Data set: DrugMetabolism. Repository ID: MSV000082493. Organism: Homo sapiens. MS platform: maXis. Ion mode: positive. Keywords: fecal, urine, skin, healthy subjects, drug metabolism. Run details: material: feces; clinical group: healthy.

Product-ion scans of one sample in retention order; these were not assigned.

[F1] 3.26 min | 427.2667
81.0682: 6.9
184.1490: 6.7
216.1107: 10.0
252.1109: 7.2
369.2001: 6.0
391.0758: 6.0
425.1808: 6.0
425.2595: 6.0
425.2790: 8.3
427.2695: 100.0

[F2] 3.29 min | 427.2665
211.0934: 8.3
258.8966: 8.0
320.0896: 8.0
334.9984: 6.4
335.2214: 7.1
384.0434: 7.1
407.6708: 6.4
425.1310: 7.3
425.2414: 10.9
427.2688: 100.0

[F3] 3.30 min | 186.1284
93.0305: 10.9
97.0259: 8.6
111.0404: 8.9
127.0898: 13.4
145.0991: 17.6
162.0067: 8.3
163.1115: 100.0
165.1072: 17.2
181.1246: 30.3
186.1291: 19.2

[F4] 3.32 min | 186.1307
93.0293: 7.6
101.9681: 7.6
123.9442: 9.1
127.0894: 13.7
154.0709: 7.6
161.9799: 9.8
163.1115: 100.0
164.1270: 11.3
181.1161: 30.5
186.1284: 64.6

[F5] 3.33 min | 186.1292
116.9542: 8.2
127.0915: 14.2
135.0833: 6.0
143.0863: 7.0
144.9870: 6.5
145.1025: 17.4
163.1111: 100.0
164.1041: 8.5
181.1205: 20.4
186.1264: 12.9

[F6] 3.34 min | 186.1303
84.9529: 7.4
120.9567: 7.1
127.0903: 16.5
132.9612: 7.6
145.1032: 18.5
161.9985: 13.5
163.1125: 100.0
164.1274: 10.2
173.0172: 7.6
181.1254: 22.6

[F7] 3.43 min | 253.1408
123.1215: 6.9
149.0119: 5.3
157.0494: 5.1
166.0606: 5.6
177.0370: 7.4
191.0799: 4.7
215.0204: 4.9
240.1199: 4.4
243.0102: 5.3
253.1405: 100.0

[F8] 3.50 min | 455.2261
180.1694: 9.9
247.1654: 11.9
261.1989: 14.0
351.0822: 11.9
357.2311: 10.9
357.2783: 100.0
358.2872: 25.9
392.1771: 10.9
453.2383: 16.0
455.2296: 99.3

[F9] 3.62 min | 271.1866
85.0974: 6.6
109.0593: 4.7
211.1436: 5.4
229.0160: 4.5
229.1656: 5.4
235.0130: 4.5
253.2128: 4.9
265.0764: 6.6
271.1883: 100.0

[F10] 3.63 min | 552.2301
395.2260: 9.0
413.2371: 30.2
431.2466: 10.3
493.1909: 8.2
511.2041: 39.6
512.2013: 10.7
529.2137: 100.0
530.2138: 33.3
547.2191: 24.4
550.3707: 6.5

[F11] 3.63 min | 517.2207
142.9351: 100.0
144.9453: 6.0
177.1321: 5.6
282.1701: 5.6
317.1709: 6.0
397.2714: 6.9
397.3049: 9.6
438.2553: 5.8
472.0233: 7.4
517.2169: 67.2

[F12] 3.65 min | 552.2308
357.2823: 14.1
395.2278: 23.7
431.2514: 24.2
511.2018: 53.6
529.2152: 100.0
530.2225: 33.5
531.2192: 27.8
547.2197: 39.2
548.2222: 13.4
549.2321: 15.3
